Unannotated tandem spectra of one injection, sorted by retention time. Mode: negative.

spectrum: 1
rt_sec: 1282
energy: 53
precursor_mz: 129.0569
masses: [84.9440, 86.0650, 91.9898, 116.0100]
heights: [100, 25, 34, 29]

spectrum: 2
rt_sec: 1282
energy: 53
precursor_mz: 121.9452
masses: [61.9884, 91.9892, 91.9944, 108.5281, 109.4401]
heights: [100, 16, 18, 19, 16]

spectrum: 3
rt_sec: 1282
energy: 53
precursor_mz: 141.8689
masses: [60.9764, 64.0368, 91.9908, 112.9280]
heights: [63, 66, 100, 70]

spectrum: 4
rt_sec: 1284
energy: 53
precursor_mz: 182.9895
masses: [68.9959, 112.9871]
heights: [100, 23]

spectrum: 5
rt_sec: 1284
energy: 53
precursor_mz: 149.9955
masses: [50.5826, 68.2607, 91.9899]
heights: [69, 88, 100]

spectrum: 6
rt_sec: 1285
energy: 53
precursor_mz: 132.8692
masses: [52.9984, 57.9030, 68.9960, 79.9430, 91.9902, 132.8692]
heights: [10, 14, 37, 13, 19, 100]

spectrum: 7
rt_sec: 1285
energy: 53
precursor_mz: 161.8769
masses: [55.1790, 143.8667, 146.9068, 161.8770]
heights: [33, 100, 32, 81]

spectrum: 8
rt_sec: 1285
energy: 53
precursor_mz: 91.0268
masses: [51.9161, 53.8073, 56.2040, 73.5778, 79.4632]
heights: [78, 76, 92, 100, 88]

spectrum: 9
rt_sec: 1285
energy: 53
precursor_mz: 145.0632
masses: [50.6930, 57.0133, 59.1567, 59.3184, 87.5318, 91.9918, 108.6209, 112.5496, 119.8992, 133.4134]
heights: [35, 39, 38, 37, 42, 100, 43, 53, 45, 47]

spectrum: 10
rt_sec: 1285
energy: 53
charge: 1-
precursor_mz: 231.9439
masses: [61.9883, 85.0475, 91.9903, 99.9272, 131.1078, 164.7933]
heights: [100, 10, 19, 11, 11, 10]

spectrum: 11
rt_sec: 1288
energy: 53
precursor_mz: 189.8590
masses: [61.9883, 143.8664, 161.8770, 189.8593]
heights: [100, 57, 43, 5]

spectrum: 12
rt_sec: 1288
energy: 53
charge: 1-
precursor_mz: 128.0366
masses: [54.9406, 56.3498, 63.6148, 74.4048, 91.9901, 105.7751, 125.5982, 128.0369]
heights: [7, 7, 8, 9, 11, 9, 8, 100]

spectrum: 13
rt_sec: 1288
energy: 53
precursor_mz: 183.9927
masses: [57.9757, 68.9958, 69.9993, 100.9758, 113.9905]
heights: [30, 100, 44, 12, 17]

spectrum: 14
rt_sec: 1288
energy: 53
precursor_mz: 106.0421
masses: [58.4942, 59.5406, 91.9931]
heights: [54, 60, 100]

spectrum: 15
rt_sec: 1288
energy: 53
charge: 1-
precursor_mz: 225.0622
masses: [51.9107, 55.0060, 57.0563, 61.9883, 86.9725, 87.9262, 91.9902, 145.1854, 166.0448]
heights: [37, 33, 40, 100, 58, 43, 66, 43, 39]

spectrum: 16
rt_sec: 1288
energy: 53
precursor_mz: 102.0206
masses: [69.9649, 74.0917, 84.9512, 91.9903]
heights: [67, 81, 70, 100]

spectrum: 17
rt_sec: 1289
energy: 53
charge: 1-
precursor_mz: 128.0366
masses: [51.7985, 54.4385, 60.7551, 61.1054, 63.1832, 67.6974, 71.6309, 77.6334, 84.9439, 88.2760, 91.9923, 93.0542, 106.5291]
heights: [21, 21, 25, 26, 27, 26, 37, 25, 100, 25, 59, 26, 31]

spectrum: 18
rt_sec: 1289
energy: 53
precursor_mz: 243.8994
masses: [54.0455, 61.9884, 65.9723, 91.9920, 100.8856, 239.7623]
heights: [12, 100, 12, 29, 12, 17]

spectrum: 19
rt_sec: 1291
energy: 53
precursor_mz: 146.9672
masses: [61.9884]
heights: [100]

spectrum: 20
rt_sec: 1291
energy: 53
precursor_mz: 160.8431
masses: [154.5612, 160.8435]
heights: [3, 100]

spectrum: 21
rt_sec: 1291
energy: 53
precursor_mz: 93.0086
masses: [58.1263, 63.0592, 69.7436, 72.0576, 87.8427]
heights: [84, 90, 100, 84, 98]

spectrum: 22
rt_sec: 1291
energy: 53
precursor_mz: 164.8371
masses: [66.0985, 78.9594, 84.0244, 91.9901, 164.8375]
heights: [8, 9, 8, 12, 100]

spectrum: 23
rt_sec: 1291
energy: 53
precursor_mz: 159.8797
masses: [61.9884, 78.9592, 125.9070, 141.8695, 159.8800]
heights: [56, 15, 15, 100, 79]

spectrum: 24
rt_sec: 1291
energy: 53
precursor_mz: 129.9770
masses: [61.9883, 69.9433, 88.0413, 111.8534]
heights: [100, 4, 4, 4]

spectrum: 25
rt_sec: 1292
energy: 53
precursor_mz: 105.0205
masses: [50.3715, 53.9071, 59.0138, 65.6077, 69.6417]
heights: [10, 10, 100, 9, 10]

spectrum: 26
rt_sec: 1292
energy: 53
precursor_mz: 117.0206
masses: [55.0059, 73.0296, 74.0012, 99.9268, 117.0211]
heights: [19, 100, 21, 24, 41]

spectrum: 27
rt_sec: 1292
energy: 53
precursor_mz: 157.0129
masses: [54.5256, 61.8848, 65.9370, 87.6758, 89.0252, 94.5568, 103.5810, 137.2904, 153.2384]
heights: [25, 28, 29, 26, 100, 26, 25, 28, 32]

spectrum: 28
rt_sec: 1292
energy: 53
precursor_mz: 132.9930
masses: [68.9959, 70.0571, 71.0141, 91.9921, 115.0052]
heights: [100, 29, 34, 41, 42]

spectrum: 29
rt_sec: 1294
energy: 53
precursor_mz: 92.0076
masses: [57.5964, 63.2861, 70.1989, 80.4829]
heights: [76, 95, 100, 94]

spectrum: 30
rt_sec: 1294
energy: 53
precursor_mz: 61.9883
masses: [61.9884]
heights: [100]

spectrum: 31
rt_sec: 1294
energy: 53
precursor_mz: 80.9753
masses: [50.8299, 51.7727, 54.4178, 59.0231, 63.4448]
heights: [83, 81, 91, 94, 100]

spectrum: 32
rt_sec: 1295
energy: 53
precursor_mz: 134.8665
masses: [65.0146, 65.9320, 66.0100, 79.9241, 89.0253, 92.0262, 134.8671]
heights: [33, 8, 10, 7, 32, 100, 52]

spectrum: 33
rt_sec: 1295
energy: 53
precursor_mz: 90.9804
masses: [52.6800, 54.5503, 64.1373, 80.4630]
heights: [98, 85, 100, 97]

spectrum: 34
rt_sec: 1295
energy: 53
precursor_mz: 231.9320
masses: [54.9067, 57.0716, 57.0742, 61.9884, 99.9269, 173.1771]
heights: [15, 17, 14, 100, 22, 17]

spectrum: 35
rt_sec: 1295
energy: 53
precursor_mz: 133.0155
masses: [68.9959, 71.0139, 115.0051]
heights: [100, 24, 27]

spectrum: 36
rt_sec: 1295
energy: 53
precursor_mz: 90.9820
masses: [55.2588, 57.2834, 78.6637, 81.3700]
heights: [73, 78, 89, 100]

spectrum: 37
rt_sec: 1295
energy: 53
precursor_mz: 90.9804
masses: [56.8248, 63.2810, 65.1779, 68.2235]
heights: [79, 71, 70, 100]

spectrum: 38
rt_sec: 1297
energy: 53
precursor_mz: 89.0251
masses: [53.0019, 67.0056, 89.0251]
heights: [2, 2, 100]

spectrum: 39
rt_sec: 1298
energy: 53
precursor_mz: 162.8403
masses: [61.9883, 69.9337, 79.2913, 100.3543, 102.2175, 162.8405]
heights: [17, 3, 3, 3, 4, 100]

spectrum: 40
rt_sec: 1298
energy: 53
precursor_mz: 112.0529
masses: [78.4581, 87.5667, 91.9913, 103.8020, 112.0531]
heights: [5, 5, 13, 7, 100]

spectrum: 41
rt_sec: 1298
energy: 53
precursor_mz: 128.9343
masses: [65.2548, 73.7778, 79.2600, 80.4801, 84.9438, 85.4866, 85.8800]
heights: [19, 19, 18, 16, 100, 20, 19]

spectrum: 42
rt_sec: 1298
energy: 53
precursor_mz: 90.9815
masses: [53.4810, 59.2621, 65.4322, 68.4285, 74.6135, 78.8160]
heights: [98, 85, 91, 100, 87, 86]

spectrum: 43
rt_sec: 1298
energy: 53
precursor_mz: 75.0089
masses: [51.8513, 75.0090]
heights: [11, 100]

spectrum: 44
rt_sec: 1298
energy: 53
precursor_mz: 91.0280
masses: [69.4283, 84.5868]
heights: [95, 100]

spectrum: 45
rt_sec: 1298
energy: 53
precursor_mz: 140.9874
masses: [53.0681, 69.5438, 73.5246, 75.2638, 77.8130, 84.4373, 86.4412, 91.9931, 105.4215, 125.6459]
heights: [77, 83, 77, 97, 95, 74, 83, 99, 75, 100]

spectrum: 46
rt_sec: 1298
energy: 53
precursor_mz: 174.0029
masses: [61.9884, 91.9901, 92.7723, 120.3290, 138.2246]
heights: [100, 18, 8, 10, 9]

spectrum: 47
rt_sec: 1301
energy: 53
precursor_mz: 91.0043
masses: [54.9176, 80.4838]
heights: [88, 100]

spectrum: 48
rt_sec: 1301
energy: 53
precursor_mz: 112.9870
masses: [68.9958, 112.9872]
heights: [100, 4]

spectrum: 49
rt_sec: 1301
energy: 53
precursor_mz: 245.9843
masses: [61.9883]
heights: [100]

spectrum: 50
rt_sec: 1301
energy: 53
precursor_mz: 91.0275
masses: [58.5416, 60.0471, 66.4808, 66.9479, 67.5930]
heights: [85, 100, 99, 97, 92]

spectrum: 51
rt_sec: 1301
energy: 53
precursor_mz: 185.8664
masses: [57.9758, 61.9884, 91.9912, 139.8748, 157.0667, 157.8853]
heights: [22, 100, 13, 44, 13, 45]

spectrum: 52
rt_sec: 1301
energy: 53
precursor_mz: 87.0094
masses: [51.1419, 66.9878, 68.9413]
heights: [94, 100, 97]

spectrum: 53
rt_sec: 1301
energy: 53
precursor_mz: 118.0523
masses: [54.2567, 60.9931, 85.7766]
heights: [92, 92, 100]

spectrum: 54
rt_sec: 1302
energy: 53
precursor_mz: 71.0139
masses: [71.0140]
heights: [100]

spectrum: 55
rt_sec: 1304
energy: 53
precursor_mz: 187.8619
masses: [61.9883, 141.8695, 159.8800, 187.8626]
heights: [100, 62, 45, 7]

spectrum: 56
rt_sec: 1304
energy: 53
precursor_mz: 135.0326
masses: [65.0148, 66.0100, 85.0425, 89.0253, 91.9927, 92.0261, 135.0325]
heights: [41, 14, 10, 32, 17, 100, 84]

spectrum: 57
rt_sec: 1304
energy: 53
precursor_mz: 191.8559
masses: [61.9884, 137.0574, 145.8635, 163.8743, 191.8559]
heights: [100, 6, 28, 27, 7]

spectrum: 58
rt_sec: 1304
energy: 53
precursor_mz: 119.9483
masses: [57.7927, 61.9883, 62.4591, 87.3690, 91.9919, 93.2457]
heights: [5, 100, 6, 6, 7, 6]

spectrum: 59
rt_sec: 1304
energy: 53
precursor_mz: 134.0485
masses: [52.8454, 60.3357, 65.8058, 77.6255, 82.2032, 91.2032, 91.9913, 107.0379, 134.0488]
heights: [20, 23, 21, 22, 22, 26, 27, 51, 100]

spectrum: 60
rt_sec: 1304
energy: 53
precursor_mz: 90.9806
masses: [52.1476]
heights: [100]

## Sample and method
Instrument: Thermo Q Exactive Orbitrap
Study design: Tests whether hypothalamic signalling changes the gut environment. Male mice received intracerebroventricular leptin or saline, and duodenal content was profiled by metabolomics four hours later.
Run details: run type: pooled QC; material: Duodenum; chromatography: HILIC; Merck SeQuant ZIC-HILIC (150 x 2.1 mm, 5 µm)
Project: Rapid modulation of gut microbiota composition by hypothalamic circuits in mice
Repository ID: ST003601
